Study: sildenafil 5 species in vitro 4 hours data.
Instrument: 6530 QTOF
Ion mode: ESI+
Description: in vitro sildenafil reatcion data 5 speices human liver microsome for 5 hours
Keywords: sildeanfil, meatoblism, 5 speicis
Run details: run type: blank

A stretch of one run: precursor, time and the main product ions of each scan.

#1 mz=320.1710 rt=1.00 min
strong (>30%): 102.0509 317.9464
medium (5-30%): 100.0510 101.0460 102.0820 116.9718 120.9585 124.9373 154.8942 171.0642 181.9460 202.9141 204.9875 220.9176 318.0592 318.1546
weak (<5%): 102.0103 102.1086 124.0696 127.0449 155.0008 172.8786 184.9395 215.9795 230.0929 264.8317 318.1996 318.2688

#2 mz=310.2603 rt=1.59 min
strong (>30%): 110.0963 112.1143 122.0571 124.0753 139.0893
medium (5-30%): 109.0816 110.0616 112.0747 112.9911 118.8670 129.0378 129.9709 136.0641 137.9891 140.0865 144.0066 144.9354 152.9492 156.8851 166.0175 190.9051
weak (<5%): 103.0603 109.1321 120.0808 120.9011 121.0802 129.0709 167.1042

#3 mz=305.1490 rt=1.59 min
strong (>30%): 110.0682 112.1159 119.0001 125.9863 127.9765 132.9153 141.9956 143.0113 155.0016 173.1037 186.0511 198.0642
medium (5-30%): 108.0810 116.9863 120.9158 131.0838 140.9732 146.0208 148.0170 154.0209 164.9999 171.0141 175.9232 182.0353 183.0432 198.8379 205.0182 215.0424

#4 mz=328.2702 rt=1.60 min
strong (>30%): 110.0579 120.0723 127.8704 128.8727 139.0838 156.8885 220.0505
medium (5-30%): 112.1136 113.9556 120.1117 122.0599 123.0617 124.0786 126.9869 127.9097 128.9569 129.0957 138.9604 150.9686 155.1125 157.0958 157.8547 167.0020 177.0932 180.0217 184.0579 205.9934 304.7802

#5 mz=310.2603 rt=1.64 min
strong (>30%): 110.0825 112.1130 122.0597 139.0864
medium (5-30%): 106.0425 108.0802 112.0729 113.0668 113.1105 121.0271 124.0727 129.1027 129.1353 132.0764 136.0759 151.0881 164.9272 168.1033 180.1206 181.1310 202.9104 214.8262 283.7567
weak (<5%): 119.9729 124.1009 138.0870 165.9164 176.8695

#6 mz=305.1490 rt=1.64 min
strong (>30%): 102.9647 116.9993 125.9818 127.9995 129.9983 130.9914 143.0082 145.0175 151.9863 154.0110 157.0217 159.0211 183.0401
medium (5-30%): 101.9641 103.9775 113.9786 118.0549 128.9944 133.0035 143.9889 152.0471 155.0135 156.0184 169.0190 180.9032 181.0235 185.0503 186.0622

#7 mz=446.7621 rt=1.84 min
strong (>30%): 212.8522
medium (5-30%): 174.8943 214.8485
weak (<5%): 156.8883 212.9549 215.0089 252.7978 368.7072

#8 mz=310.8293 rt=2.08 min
strong (>30%): 175.8923
medium (5-30%): 139.1103 176.0487 176.0771 176.1607 212.8532 215.0469 254.2103
weak (<5%): 110.9523 144.0896 144.1583 161.9839 191.0268 198.9000 211.0834 234.0782 242.2943 248.2576 267.7931 290.1820 292.0249

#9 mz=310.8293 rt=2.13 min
strong (>30%): 105.0445 110.0595 127.1259 148.0050 247.7244
medium (5-30%): 102.9820 108.0691 183.0588 206.8988 218.1501 227.1335 259.7973 279.8511 296.0526 308.9761

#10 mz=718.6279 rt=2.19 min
strong (>30%): 212.8503 330.7742
medium (5-30%): 174.8951 214.8503 332.7758 348.7843 448.6964
weak (<5%): 176.8918 213.0390 250.7993 274.8018 292.8157 310.8351 352.7511 368.7253 370.7282 386.7351 388.7452 450.6899 466.7034 522.6849 604.5926 606.5731 622.5848 682.5204 698.4869

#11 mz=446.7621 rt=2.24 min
strong (>30%): 212.8523
medium (5-30%): 156.8818 174.8946 214.8481
weak (<5%): 139.0517 176.8924 213.0226

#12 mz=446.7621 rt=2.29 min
strong (>30%): 212.8532
medium (5-30%): 156.8846 174.8965 214.8475
weak (<5%): 136.0751 158.8776 176.8924 212.9433 213.2426

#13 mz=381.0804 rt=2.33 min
strong (>30%): 112.1161
medium (5-30%): 157.8576 189.9446 191.0832 242.1341 243.9994 254.0597 275.7117 295.2159 324.7594 340.6921 366.2052 368.9120

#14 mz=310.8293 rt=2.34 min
strong (>30%): 118.9221
medium (5-30%): 101.0412 108.0494 122.0518 133.0546 134.8840 136.9385 174.0019 189.9441 210.9366 240.2538 268.1288
weak (<5%): 137.1434 213.9052 226.2105 286.7596

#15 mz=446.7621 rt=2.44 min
strong (>30%): 212.8473 214.8480
medium (5-30%): 112.0866 119.0535 126.0542 203.0427 215.0347
weak (<5%): 150.9299 156.0789 164.8323 165.9163 174.8834 175.9301 190.0495 212.9538 213.0286 213.0782 214.9526 232.2402 250.8421 270.1308 276.8707 293.7915 297.9962 324.1003 351.2081 411.1491 439.2989

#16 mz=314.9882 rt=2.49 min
strong (>30%): 152.9021 183.9137
medium (5-30%): 102.9421 136.0551 138.9003 166.0540 182.9072 200.9162 202.9000 214.8654 294.1292 294.1743 296.0270 307.1292
weak (<5%): 110.9335 144.0409 153.0762 165.8849 167.1167 202.9417 227.0745 227.9531 273.7960 280.1481 286.3187 291.1852

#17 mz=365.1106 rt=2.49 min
strong (>30%): 136.9374 137.0657 150.9109 188.0994 214.8498
medium (5-30%): 108.0438 119.0282 133.0734 136.0679 137.1059 151.0602 166.1466 204.0524 232.8669 234.8365 271.8185
weak (<5%): 108.1179 150.1150 187.8280 196.8224 209.0620 220.9635 265.3350 331.7491 360.3574

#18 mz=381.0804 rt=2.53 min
strong (>30%): 112.0826 112.1121 232.8776
medium (5-30%): 108.0243 119.0492 129.1044 167.9946 168.0360 178.1274 189.1132 189.9210 202.9010 204.9197 214.2143 220.9288 221.9706 230.0668 236.0519 237.7806 242.9827 244.1961 245.8735 249.8855 251.1355 275.9481 277.0149 300.8740 336.8752

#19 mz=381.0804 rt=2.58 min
strong (>30%): 110.0670 112.1124 128.1239 129.1372 182.9589 194.9581 202.9027
medium (5-30%): 105.1035 115.0838 115.1139 124.0393 158.1680 177.9946 181.1344 210.0734 213.2364 214.8591 220.9206 244.9158 258.8295 276.2518 282.3183 333.7021

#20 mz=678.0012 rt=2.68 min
strong (>30%): 312.0485 330.0576 330.9427 368.0113
medium (5-30%): 101.0696 176.9888 212.8483 216.9043 232.0802 283.1444 294.9173 312.9297 314.9290 330.7730 332.0493 332.9335 342.2105 349.9977 350.9895 351.9889 365.1125 410.9050 447.9644 448.6852 448.9824 465.9843 577.3471 580.3162

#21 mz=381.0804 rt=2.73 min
strong (>30%): 112.1128 202.9056 220.9196 222.0708
medium (5-30%): 123.0797 129.1661 145.0074 179.0791 232.0802 232.8576 236.0265 245.8918 268.8167 293.1736 310.9733
weak (<5%): 104.0379 199.7746 258.8849 282.8710 291.0876 317.2228 356.4024

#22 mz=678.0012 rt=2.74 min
strong (>30%): 134.9801 174.0132 212.8474 216.9082 312.0500 312.9247 330.9419 349.9975
medium (5-30%): 104.0462 109.0277 136.0578 136.9830 149.0740 174.8894 177.1037 258.1617 294.9187 309.9283 330.0565 330.7716 332.9384 336.9669 368.0145 402.8239 410.9075 464.6506 465.9869 503.7254

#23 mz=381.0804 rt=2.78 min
strong (>30%): 104.0527 112.1143 136.9287 178.0704 202.9055 312.0529
medium (5-30%): 104.0807 109.0240 123.0519 130.0734 136.0821 158.9787 181.9438 189.0572 194.9552 220.9207 227.8748 232.8589 234.1528 235.9501 260.8991 264.8586 282.8798 285.9015 300.8933 312.2744 330.0592
weak (<5%): 135.9339

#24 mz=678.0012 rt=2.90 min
strong (>30%): 136.0609 216.9097 228.9047 312.0522 312.9219 330.0508 330.9341 348.9436 350.0052
medium (5-30%): 110.0698 134.9811 136.9976 174.0128 240.1306 254.1280 274.8134 294.9182 298.9031 314.9099 318.9461 325.1174 331.0602 380.8490 410.9171 412.9016 459.7319 469.1359 483.1887

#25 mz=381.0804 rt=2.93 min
strong (>30%): 112.1124 136.0640 151.0659 176.0836 192.9811 220.9165 228.9174 232.8666
medium (5-30%): 140.9458 141.1032 142.9467 142.9828 147.8583 150.0034 167.0843 169.1617 177.1804 200.9077 202.9061 222.9019 237.9895 244.9238 267.0627 284.8917 294.8591 332.0203
weak (<5%): 240.1358 336.2740

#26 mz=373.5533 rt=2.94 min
strong (>30%): 108.0442 136.0616
medium (5-30%): 125.0685 136.9316 137.0616 282.8708 320.0526
weak (<5%): 106.0285 107.0441 109.0502 119.0319 132.9606 148.0390 148.0738 151.8946 154.9139 176.0697 200.9172 204.0670 214.0665 216.8869 220.9077 233.1433 234.8670 249.8786 258.0475 284.0438 311.8136

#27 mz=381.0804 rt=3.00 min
strong (>30%): 112.1155 129.1411 136.0694 136.9226 202.9118 204.9260
medium (5-30%): 103.0552 109.0605 115.0839 124.9672 129.1033 136.9848 137.9811 139.0904 174.1218 176.9937 186.9149 205.8667 218.9372 220.9130 241.8563 244.9162 257.1410 324.8808
weak (<5%): 166.8890 221.1465 272.1423 272.1763

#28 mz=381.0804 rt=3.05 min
strong (>30%): 136.0610 184.8978 202.9047 204.9198 220.9137
medium (5-30%): 109.0255 109.0843 112.1108 136.1380 136.9541 183.9027 186.9043 193.1292 202.2540 220.1754 221.0226 225.8746 227.8573
weak (<5%): 189.8591 198.8759 225.9344 251.1329 254.1537 289.7726 291.3241 294.8041 333.9319 342.2578

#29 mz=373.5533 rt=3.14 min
strong (>30%): 136.0623
medium (5-30%): 108.0447 119.0330 120.0456 130.0634 137.0600 150.0551 176.9941
weak (<5%): 109.0475 110.0590 113.0232 119.1192 122.0628 124.0554 132.0805 136.9308 148.0373 176.0762 178.9507 190.8316 198.8900 204.0664 205.0611 216.8931 231.8562 264.8531 284.0378 302.0439

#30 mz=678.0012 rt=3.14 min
strong (>30%): 134.9841 136.0640 138.9297 156.0762 245.0852 251.8528 312.0428 312.9254 330.0640 330.9332 331.0565 331.9564 349.9977 368.0142 410.8948 465.9775 482.7949
medium (5-30%): 214.0618 216.9101 254.1554 298.8203 332.0608 334.9481 336.3341 348.9478 447.9775 520.2321 522.7971

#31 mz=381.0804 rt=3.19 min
strong (>30%): 135.0153 136.0616 145.0590 151.0809 200.9154 202.9056 204.0715 220.9110 230.8795 252.1315 280.8823
medium (5-30%): 105.0765 112.1255 133.0523 140.0690 140.0960 151.1014 174.0698 194.9235 203.9630 214.8240 228.9307 232.8733 238.8699 244.9174 282.8877 294.8396 322.8460

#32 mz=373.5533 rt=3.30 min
strong (>30%): 108.0440 136.0613
medium (5-30%): 106.0723 109.0458 119.0346 148.0427
weak (<5%): 104.0461 106.0246 111.0997 136.1361 136.9912 137.0643 149.0689 154.9001 162.0528 177.0030 178.9547 198.8902 200.9175 202.9152 204.0576 219.0769 231.8606 240.0942 280.8771 281.8804 282.8560 322.0530

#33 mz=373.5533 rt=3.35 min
strong (>30%): 108.0434 136.0619
medium (5-30%): 119.0338 137.0668 204.0623
weak (<5%): 107.0471 109.0482 121.0468 123.0544 127.0763 129.0682 131.0468 133.0507 135.9219 136.1324 150.0535 152.0683 158.0640 160.0618 176.9934 178.0825 180.0646 198.8830 222.0688 240.0838 280.8959 284.0382 302.0378

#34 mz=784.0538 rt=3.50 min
strong (>30%): 120.0802 176.0096 178.0864 204.0626 214.9417 250.1006 312.9309 330.9435 339.9905 368.0202 398.0336 436.9721 437.9665 438.9698 777.5805
medium (5-30%): 160.0749 254.0144 302.0595 312.0438 313.0450 330.0537 350.0031 358.0000 392.9104 439.9834 466.9741 569.9846 656.3797

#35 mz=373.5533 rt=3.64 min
strong (>30%): 136.0610
medium (5-30%): 108.0455 119.0372 130.0624 137.0660
weak (<5%): 110.0502 117.0563 118.9233 120.0403 122.0623 125.0604 130.0946 136.1480 158.0536 160.0658 162.0909 173.0746 176.9944 184.8858 198.8693 204.0662 214.8607 218.9022 223.0719 240.0782 250.0949 302.0362 303.0407

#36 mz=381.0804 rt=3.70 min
strong (>30%): 125.0691 200.9201 202.9105 220.9147 250.8744
medium (5-30%): 112.1366 119.0303 129.1394 132.0732 138.0573 178.9394 192.8621 195.1245 202.9734 203.0524 204.9175 235.1143 250.9987 274.8318 276.8397 282.8763 294.8479 304.8470
weak (<5%): 106.9958 178.0808 246.0238 250.1654 281.8559

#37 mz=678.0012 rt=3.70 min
strong (>30%): 136.0693 214.9501 298.8199 330.0539 330.9427 332.9361 368.0161 541.6974
medium (5-30%): 216.8817 231.0046 243.1036 312.0445 331.1207 346.9654 350.0209 356.7582 398.1324 410.9212 419.2913 457.2461 464.3011 481.7359 528.6565 550.3033 562.8280 565.2584 582.7670 634.2583

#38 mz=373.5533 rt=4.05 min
strong (>30%): 136.0615
medium (5-30%): 108.0436 109.0481 119.0345 119.0645 123.0546 137.0637 204.0612
weak (<5%): 106.0603 121.0663 125.0743 148.0408 150.0520 151.0639 155.0027 176.0494 223.0833 231.8536 252.8767 258.8657 264.8615 270.8069 274.8448 278.8860 280.8866 304.7999 320.0533 321.0476

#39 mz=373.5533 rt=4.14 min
strong (>30%): 108.0445 136.0625
medium (5-30%): 106.0245 109.0465 119.0352 137.0654 204.0655
weak (<5%): 102.0519 106.0563 123.0569 124.0413 125.0719 148.9944 149.9090 150.0518 157.0825 158.9852 178.0722 186.0764 187.0549 214.8536 231.8550 232.0770 240.0876 280.8928 302.0287 320.0438 341.2598

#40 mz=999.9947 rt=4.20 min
strong (>30%): 136.0823 639.2954 707.7933 805.9810 822.9984 943.9610 954.0009 968.8253
medium (5-30%): 117.0045 134.1495 198.9806 244.8676 272.7480 348.7270 382.2173 419.4453 440.8460 527.5964 557.8868 588.9156 662.1186 756.1212 805.6238 824.0397 867.6216 926.6300 981.9351 982.9002

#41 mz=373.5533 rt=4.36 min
strong (>30%): 108.0442 136.0615
medium (5-30%): 109.0513 119.0337 122.0610 137.0648 148.0374 149.0145 175.0834
weak (<5%): 106.0250 117.0723 120.0438 121.0880 123.0585 131.0789 148.0688 151.0636 154.8985 178.0751 204.0642 214.0686 220.9198 262.8754 280.8844 282.8781 286.7901 290.8945 320.0396

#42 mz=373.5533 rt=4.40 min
strong (>30%): 108.0464 136.0627
medium (5-30%): 119.0370 122.0579 124.0373 125.0692 136.9283 137.0650 158.0582 204.0703
weak (<5%): 106.0240 120.0409 123.0544 130.0631 131.0694 146.0533 148.0599 159.0670 173.0620 175.0840 178.0438 203.9582 220.9144 222.0643 240.0990 240.8401 284.0364 321.0449

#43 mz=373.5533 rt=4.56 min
strong (>30%): 136.0615
medium (5-30%): 108.0450 109.0461 119.0355 122.0556 125.0731 137.0681 140.0532 173.0628 204.0661 230.0692 262.8659 280.8844
weak (<5%): 106.0283 106.0692 107.0373 123.0605 124.0471 130.0645 148.0729 160.0565 176.9908 178.9495 198.0102 212.8669 227.8659 238.0155 284.0260

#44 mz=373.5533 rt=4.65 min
strong (>30%): 136.0614
medium (5-30%): 108.0437 125.0724 137.0645 150.0547 204.0692
weak (<5%): 107.0658 109.0490 118.9195 119.0398 123.0548 124.0460 128.0483 148.0384 152.9931 176.0676 183.8654 186.0587 198.8863 202.9078 214.0695 222.0754 249.8761 256.0373 258.8658 286.8274 302.0427 303.0373

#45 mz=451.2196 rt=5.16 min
strong (>30%): 120.0816
medium (5-30%): 121.0836 125.0652 143.1242 152.9068 171.0070 194.8644 237.9756 305.8135 306.8691 332.7917 430.8538
weak (<5%): 120.1548 128.0838 132.1106 136.0536 165.0762 186.0759 203.0780 244.0960 249.0982 274.8097 286.9373 288.7989 311.0306 334.8071 336.7975 433.2130

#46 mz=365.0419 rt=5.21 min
strong (>30%): 108.0456 136.0629 232.8737 318.1421
medium (5-30%): 107.0842 120.0750 137.8906 152.9009 158.9821 164.9129 164.9514 180.8958 202.9239 203.0447 215.8789 220.9129 227.0035 242.8763 256.8118 257.1514 262.8957 286.7906 318.9667
weak (<5%): 161.1096 203.0835 203.1663 204.0683 218.1473

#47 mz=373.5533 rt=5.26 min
strong (>30%): 108.0438 136.0611
medium (5-30%): 119.0349 120.0426 131.0721 204.0603
weak (<5%): 106.0678 109.0470 124.0417 132.0448 133.0518 137.0679 148.9910 158.0600 159.0776 176.0695 178.0742 178.9515 187.0871 187.9097 197.8812 197.9097 256.0333 280.8941 284.0186 300.8842 305.3644 312.0435

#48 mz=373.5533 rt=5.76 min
strong (>30%): 136.0618
medium (5-30%): 103.0545 108.0476 109.0472 119.0337 137.0621 148.0398 165.0696 176.9867 178.9497 198.8849 204.0594 216.8976 280.8805 320.0601 330.0634
weak (<5%): 106.0232 122.0322 122.0607 137.9120 163.0490 176.9005 211.8717 254.8702 276.8305 284.0103 296.8658 302.3093

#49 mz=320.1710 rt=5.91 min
strong (>30%): 118.9167 125.0573 159.8947 202.9128 269.0827
medium (5-30%): 108.0853 122.9458 126.0642 135.1132 136.0688 136.9256 152.8949 160.9033 171.1227 182.9096 182.9568 186.9261 186.9741 187.9695 200.9193 201.1304 202.9816 215.8740 215.9104 216.2164 222.8575 224.8545 316.1714

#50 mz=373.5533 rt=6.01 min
strong (>30%): 136.0602
medium (5-30%): 108.0448 109.0449 119.0360 124.0325 137.0621 204.0629 234.8644 302.0424
weak (<5%): 107.8918 123.0042 123.0560 129.0983 133.0465 138.0608 148.0410 150.0482 160.0775 165.0602 178.0670 194.0863 205.0702 216.8958 248.0088 270.8136 280.8789 284.0291 320.0544

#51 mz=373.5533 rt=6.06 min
strong (>30%): 108.0437 136.0600
medium (5-30%): 103.0533 119.0332 125.0641 137.0626 159.0680 178.0704 179.9550 186.0538 194.0830 220.9288 222.0682 240.0099 256.0323 302.0482
weak (<5%): 106.0607 129.1044 138.0797 158.0527 170.0543 176.0649 176.9894 195.8765 228.9476 262.8709 280.8790 328.7968
